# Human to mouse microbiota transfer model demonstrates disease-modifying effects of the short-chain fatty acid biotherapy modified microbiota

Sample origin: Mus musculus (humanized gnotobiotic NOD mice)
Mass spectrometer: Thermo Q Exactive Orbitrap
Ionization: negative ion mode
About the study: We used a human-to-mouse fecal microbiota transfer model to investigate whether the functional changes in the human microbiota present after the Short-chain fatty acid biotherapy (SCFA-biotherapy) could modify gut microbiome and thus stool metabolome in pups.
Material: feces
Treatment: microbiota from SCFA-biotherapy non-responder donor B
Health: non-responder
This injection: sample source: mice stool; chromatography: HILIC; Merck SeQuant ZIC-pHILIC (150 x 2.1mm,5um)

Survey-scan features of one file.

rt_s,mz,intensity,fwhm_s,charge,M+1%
292,259.119,9.0e5,5,-,-
292,179.100,8.9e5,4,-,-
292,477.196,8.8e5,15,-,-
292,376.182,8.7e5,27,-,-
292,234.077,8.5e5,15,-,-
292,195.102,8.4e5,10,-,-
292,351.182,8.1e5,6,-,-
292,199.098,7.8e5,16,-,-
292,356.206,7.2e5,7,-,-
292,285.123,7.1e5,5,-,-
292,343.177,2.7e6,10,1,27
292,115.076,2.5e6,10,-,-
292,404.195,2.4e6,5,-,-
292,316.187,2.3e6,14,-,-
292,185.106,2.2e6,8,-,-
292,261.171,1.6e6,6,-,-
292,349.202,1.3e6,18,-,-
292,304.069,1.2e6,18,-,-
292,347.078,1.2e6,15,-,-
292,306.098,1.1e6,7,-,-
292,271.192,1.1e6,6,-,-
292,355.175,1.1e6,11,-,-
292,554.284,1.0e6,5,-,-
292,382.151,9.4e5,7,-,-
292,375.203,9.2e5,6,-,-
292,369.191,9.0e5,8,-,-
292,308.114,8.7e5,38,-,-
292,418.192,8.5e5,5,-,-
292,321.146,8.0e5,19,-,-
292,215.129,6.4e5,17,-,-
293,353.172,2.3e6,15,-,-
293,201.113,1.9e6,14,-,-
293,379.249,1.7e6,13,-,-
293,255.135,1.5e6,7,-,-
293,281.140,1.4e6,7,-,-
293,278.103,1.4e6,16,-,-
293,367.151,1.3e6,7,-,-
293,307.083,1.2e6,23,-,-
293,399.166,1.2e6,11,-,-
293,603.325,1.2e6,5,-,-
293,343.152,1.1e6,5,-,-
293,313.166,1.0e6,15,-,-
293,373.187,1.0e6,5,-,-
293,284.113,9.8e5,15,-,-
293,391.153,9.2e5,10,-,-
293,335.162,8.5e5,8,-,-
294,371.219,2.1e6,15,-,-
294,269.127,1.9e6,8,3,62
294,337.092,1.3e6,21,-,-
294,359.183,1.1e6,11,-,-
294,301.143,1.1e6,26,-,-
294,339.072,1.0e6,18,-,-
294,211.082,1.0e6,6,-,-
294,202.596,8.4e5,11,-,-
294,290.103,6.9e5,9,-,-
294,237.078,6.5e5,30,-,-
295,297.146,3.1e6,15,-,-
295,224.093,1.9e6,19,-,-
295,254.102,1.9e6,16,-,-
295,404.697,9.9e5,7,-,-
295,263.059,9.7e5,14,-,-
295,345.168,8.8e5,16,-,-
295,209.046,8.3e5,92,-,-
295,322.093,8.2e5,15,-,-
295,355.103,7.2e5,22,-,-
295,320.114,6.8e5,17,-,-
295,809.395,6.5e5,10,-,-
295,322.116,6.5e5,18,-,-
295,304.083,6.2e5,6,-,-
295,291.087,6.0e5,6,-,-
295,241.109,5.9e5,9,-,-
295,235.062,5.8e5,34,-,-
295,311.126,5.6e5,10,-,-
295,193.051,5.2e5,23,-,-
296,293.067,2.4e6,13,-,-
296,639.156,2.3e6,31,1,31
296,200.093,1.6e6,15,-,-
296,201.077,1.0e6,14,-,-
296,376.160,9.3e5,10,-,-
296,348.109,8.0e5,24,-,-
296,314.124,7.8e5,13,-,-
296,281.115,7.6e5,19,-,-
296,255.051,7.4e5,38,-,-
296,247.111,6.2e5,9,-,-
296,292.083,4.7e5,15,-,-
297,289.112,1.8e6,19,-,-
297,335.078,1.1e6,18,-,-
297,449.108,7.9e5,28,-,-
297,364.104,7.6e5,16,-,-
297,486.330,6.9e5,31,-,-
297,339.108,6.4e5,18,-,-
297,266.103,5.4e5,34,-,-
297,332.115,5.2e5,9,-,-
297,281.632,5.1e5,13,-,-
297,363.109,4.8e5,15,-,-
297,269.115,4.3e5,7,-,-
297,216.033,4.2e5,7,-,-
298,209.082,1.3e6,24,-,-
298,273.146,9.4e5,15,-,-
298,268.083,7.9e5,11,-,-
298,351.108,5.3e5,15,-,-
298,531.298,4.5e5,21,-,-
298,334.129,4.1e5,6,-,-
299,252.088,7.3e5,32,-,-
299,322.131,6.4e5,10,-,-
299,227.140,4.8e5,22,-,-
300,293.151,2.2e6,19,-,-
300,252.060,1.0e6,29,-,-
300,238.072,9.1e5,26,-,-
300,195.030,8.8e5,66,-,-
300,281.067,8.4e5,26,-,-
300,353.088,7.6e5,12,-,-
300,274.130,6.3e5,21,-,-
300,554.140,6.0e5,28,-,-
300,334.093,5.6e5,39,-,-
300,338.089,5.6e5,25,-,-
300,277.072,5.6e5,21,-,-
300,457.333,3.9e5,37,-,-
301,303.090,1.7e6,15,-,-
301,257.067,1.5e6,18,-,-
301,299.149,1.4e6,27,-,-
301,241.119,1.0e6,15,-,-
301,270.098,8.7e5,28,-,-
301,448.161,8.7e5,13,-,-
301,282.098,7.2e5,25,-,-
301,313.239,7.0e5,19,-,-
301,184.098,4.2e5,21,-,-
301,254.221,4.0e5,18,-,-
301,89.024,3.8e5,15,-,-
302,236.056,1.8e6,19,-,-
302,215.140,1.6e6,23,-,-
302,144.965,1.2e6,32,-,-
302,365.136,9.9e5,22,-,-
302,359.125,5.7e5,14,-,-
302,331.151,5.2e5,21,-,-
302,279.265,4.0e5,15,-,-
302,392.134,3.8e5,19,-,-
302,367.103,1.2e6,25,-,-
302,336.108,1.1e6,31,-,-
302,281.046,5.9e5,39,-,-
302,304.571,5.3e5,16,-,-
302,345.134,4.6e5,23,-,-
302,521.129,4.5e5,4,-,-
302,327.157,3.8e5,7,-,-
302,354.119,3.3e5,8,-,-
302,285.134,3.2e5,5,-,-
303,304.134,2.4e6,18,-,-
303,379.103,1.1e6,32,-,-
303,297.097,9.0e5,28,-,-
303,229.119,7.4e5,23,-,-
303,338.124,6.2e5,16,-,-
303,369.118,5.0e5,8,-,-
303,310.142,4.1e5,5,-,-
303,299.127,4.0e5,15,-,-
303,312.158,3.7e5,8,-,-
304,259.130,1.1e6,25,-,-
304,241.083,1.1e6,19,-,-
304,269.102,7.9e5,26,-,-
304,619.421,5.6e5,40,-,-
304,397.113,4.8e5,34,-,-
304,230.140,4.3e5,8,-,-
304,257.239,3.9e5,19,-,-
305,240.088,1.0e6,24,-,-
305,192.067,5.8e5,18,-,-
305,248.059,5.3e5,20,-,-
305,301.092,4.9e5,9,-,-
305,254.066,3.8e5,24,-,-
305,183.030,3.6e5,5,-,-
305,213.186,3.2e5,16,-,-
306,465.303,9.8e5,25,-,-
306,361.162,5.5e5,40,-,-
306,549.237,5.5e5,15,-,-
306,183.066,5.1e5,24,-,-
306,167.997,3.9e5,17,-,-
306,127.076,3.6e5,8,-,-
307,302.172,6.7e5,25,-,-
308,131.071,1.6e6,21,-,-
308,219.175,6.8e5,30,-,-
308,199.170,4.8e5,26,-,-
308,96.970,4.4e5,29,-,-
308,342.116,3.5e5,9,-,-
308,249.043,3.3e5,16,-,-
308,499.306,3.3e5,16,-,-
309,281.130,7.1e5,18,-,-
309,297.041,5.4e5,61,-,-
310,298.141,5.8e5,15,-,-
310,372.215,5.8e5,27,-,-
310,367.162,3.8e5,11,-,-
310,249.097,3.8e5,25,-,-
310,387.177,3.7e5,10,-,-
310,311.125,3.6e5,5,-,-
310,581.278,3.4e5,7,-,-
310,185.082,3.3e5,10,-,-
311,244.082,1.5e6,26,-,-
311,340.139,4.5e5,26,-,-
311,357.190,4.1e5,12,-,-
311,649.344,3.7e5,21,-,-
311,143.108,3.4e5,37,-,-
311,197.118,3.4e5,5,-,-
312,405.049,1.0e6,27,-,-
312,609.145,8.4e5,44,-,-
312,315.145,7.4e5,18,-,-
312,280.119,5.3e5,31,-,-
312,308.077,4.1e5,5,-,-
312,191.057,4.0e5,13,-,-
312,209.118,3.9e5,46,-,-
312,328.103,3.7e5,7,-,-
312,304.118,3.3e5,46,-,-
313,490.361,1.3e6,69,-,-
313,260.114,7.2e5,34,-,-
313,307.071,5.8e5,21,-,-
313,475.372,4.3e5,42,-,-
313,181.069,4.0e5,18,-,-
313,90.971,3.7e5,14,-,-
313,202.108,4.2e5,15,-,-
313,459.346,3.6e5,22,-,-
313,235.170,3.5e5,30,-,-
313,409.191,3.2e5,15,-,-
314,277.122,6.1e5,31,-,-
314,322.142,3.8e5,31,-,-
315,286.093,4.4e5,83,-,-
315,305.044,4.1e5,31,-,-
315,380.182,3.5e5,29,-,-
316,114.936,4.5e5,27,-,-
316,298.130,3.7e5,7,-,-
317,123.902,7.3e5,83,-,-
317,288.190,5.0e5,65,-,-
317,459.375,3.7e5,31,-,-
317,504.341,3.4e5,7,-,-
317,273.098,3.2e5,43,-,-
317,443.352,3.2e5,11,-,-
318,300.109,4.8e5,25,-,-
318,158.095,3.8e5,4,-,-
319,94.980,1.7e6,130,-,-
320,250.108,3.9e5,25,-,-
321,287.186,2.9e6,65,-,-
321,215.103,4.2e5,32,-,-
321,407.207,3.3e5,14,-,-
321,285.134,3.3e5,17,-,-
323,269.139,1.9e6,55,-,-
323,515.122,6.2e5,37,-,-
323,125.900,5.2e5,76,-,-
323,116.050,3.9e5,63,-,-
323,204.091,3.8e5,15,-,-
323,268.033,3.4e5,15,-,-
323,375.274,3.1e5,14,-,-
324,410.229,3.6e5,28,-,-
325,605.405,3.6e5,45,-,-
326,166.054,9.7e5,144,-,-
327,320.135,3.7e5,25,-,-
327,308.077,3.2e5,11,-,-
328,270.144,3.9e5,36,-,-
328,191.057,3.4e5,13,-,-
329,224.056,3.4e5,34,-,-
330,597.145,7.7e5,74,1,31
330,134.066,4.8e5,30,-,-
332,298.571,3.9e5,22,-,-
333,377.291,3.8e5,29,-,-
334,341.118,4.5e5,26,-,-
337,285.134,3.5e5,31,-,-
337,189.077,3.3e5,14,-,-
338,183.049,3.8e5,29,-,-
339,340.104,3.4e5,14,-,-
341,261.127,5.7e5,16,-,-
342,364.187,3.6e5,28,-,-
343,305.125,1.4e6,10,-,-
343,204.091,4.1e5,14,-,-
343,359.076,3.1e5,13,-,-
343,338.070,4.9e5,15,-,-
343,315.099,4.4e5,25,-,-
344,301.056,1.2e6,27,-,-
344,365.233,5.7e5,25,-,-
344,458.275,4.9e5,11,-,-
344,175.097,4.8e5,25,-,-
344,263.140,4.6e5,17,-,-
344,316.167,4.2e5,9,-,-
344,268.033,4.2e5,17,-,-
344,621.265,4.0e5,12,-,-
344,363.072,3.9e5,25,-,-
344,304.083,3.8e5,24,-,-
344,392.135,3.3e5,36,-,-
345,377.197,1.7e6,8,1,27
345,267.051,1.6e6,33,-,-
345,203.129,1.4e6,9,-,-
345,303.090,1.2e6,15,-,-
345,327.104,9.2e5,9,1,36
345,330.203,8.3e5,13,-,-
345,235.118,6.8e5,17,-,-
345,256.082,6.2e5,30,-,-
345,305.626,5.3e5,10,-,-
345,361.140,5.2e5,32,-,-
345,232.063,4.4e5,27,-,-
345,341.197,4.1e5,18,-,-
345,276.088,3.8e5,33,-,-
345,382.150,3.5e5,15,-,-
345,279.051,3.3e5,44,-,-
346,242.107,2.1e6,12,2,28
346,250.157,2.1e6,10,2,35
346,115.076,1.5e6,13,-,-
346,273.171,1.5e6,8,-,-
346,269.046,1.3e6,77,-,-
346,427.234,1.0e6,8,-,-
346,289.112,1.0e6,8,-,-
346,163.040,7.7e5,15,-,-
346,157.087,7.2e5,15,-,-
346,421.259,6.2e5,15,-,-
346,297.061,5.7e5,61,-,-
346,324.157,4.6e5,22,-,-
346,367.212,4.5e5,65,-,-
346,273.134,4.4e5,13,-,-
346,547.277,4.2e5,9,-,-
346,425.218,4.1e5,31,-,-
346,379.212,3.9e5,11,-,-
346,370.095,3.8e5,5,-,-
346,195.086,3.6e5,8,-,-
346,305.106,3.5e5,26,-,-
346,265.036,3.4e5,21,-,-
347,349.140,2.8e6,7,1,21
347,345.228,1.9e6,8,1,23
347,300.193,1.2e6,7,-,-
347,225.113,1.2e6,10,-,-
347,196.094,1.1e6,6,-,-
347,283.082,8.2e5,37,-,-
347,540.255,7.9e5,6,-,-
347,348.109,7.8e5,8,-,-
347,201.113,7.3e5,9,-,-
347,183.066,7.1e5,23,-,-
347,357.213,6.8e5,10,-,-
347,255.135,6.7e5,7,-,-
347,194.078,6.6e5,5,-,-
347,285.098,6.4e5,50,-,-
347,448.161,5.6e5,16,-,-
347,387.155,5.3e5,5,-,-
347,653.337,4.6e5,8,-,-
347,410.146,4.4e5,17,-,-
347,383.207,4.2e5,11,-,-
347,150.020,4.2e5,15,-,-
347,390.120,4.2e5,24,-,-
347,291.087,3.9e5,21,-,-
347,292.083,3.8e5,52,-,-
347,271.191,3.8e5,5,-,-
347,194.046,3.8e5,56,-,-
347,334.177,3.6e5,5,-,-
347,130.087,3.5e5,27,-,-
347,380.100,3.5e5,78,-,-
347,305.087,3.3e5,24,-,-
347,435.176,3.3e5,7,-,-
347,290.068,3.2e5,12,-,-
348,295.130,2.9e6,9,1,14
348,217.072,2.2e6,65,-,-
348,297.146,2.1e6,9,-,-
348,389.192,1.8e6,8,1,25
348,254.103,1.7e6,10,-,-
348,311.077,1.6e6,20,-,-
348,294.098,1.6e6,38,-,-
348,359.207,1.4e6,9,-,-
348,285.062,1.2e6,23,-,-
348,250.072,1.2e6,23,-,-
348,243.051,1.1e6,19,-,-
348,343.176,8.0e5,7,-,-
348,172.111,7.6e5,5,-,-
348,314.124,6.3e5,12,-,-
348,137.024,6.1e5,34,-,-
348,299.128,6.1e5,20,-,-
348,267.087,6.0e5,22,-,-
348,326.138,5.7e5,6,-,-
348,312.108,5.5e5,31,-,-
348,299.076,5.5e5,36,-,-
348,225.040,5.2e5,34,-,-
348,281.139,5.1e5,12,-,-
348,187.098,4.6e5,7,-,-
348,389.164,4.6e5,7,-,-
348,274.129,4.5e5,15,-,-
348,351.156,4.5e5,10,-,-
348,390.168,4.3e5,15,-,-
348,357.190,4.3e5,22,-,-
348,261.135,4.1e5,10,-,-
348,385.223,3.9e5,5,-,-
348,401.218,3.8e5,22,-,-
348,371.097,3.5e5,28,-,-
348,182.082,3.4e5,10,-,-
348,385.113,3.4e5,65,-,-
348,350.172,3.2e5,11,-,-
349,423.275,2.1e6,11,1,25
349,423.177,2.0e6,9,1,25
349,209.082,1.3e6,16,-,-
349,316.187,9.2e5,9,-,-
349,213.077,7.9e5,20,-,-
349,208.061,6.6e5,20,-,-
349,212.093,6.0e5,24,-,-
349,394.114,5.4e5,18,-,-
349,281.114,5.1e5,14,-,-
349,379.249,5.1e5,13,-,-
349,359.125,4.5e5,28,-,-
349,367.150,4.4e5,8,-,-
349,263.071,4.3e5,15,-,-
349,236.092,4.2e5,26,-,-
349,332.114,3.9e5,8,-,-
349,307.070,3.7e5,9,-,-
349,210.126,3.7e5,21,-,-
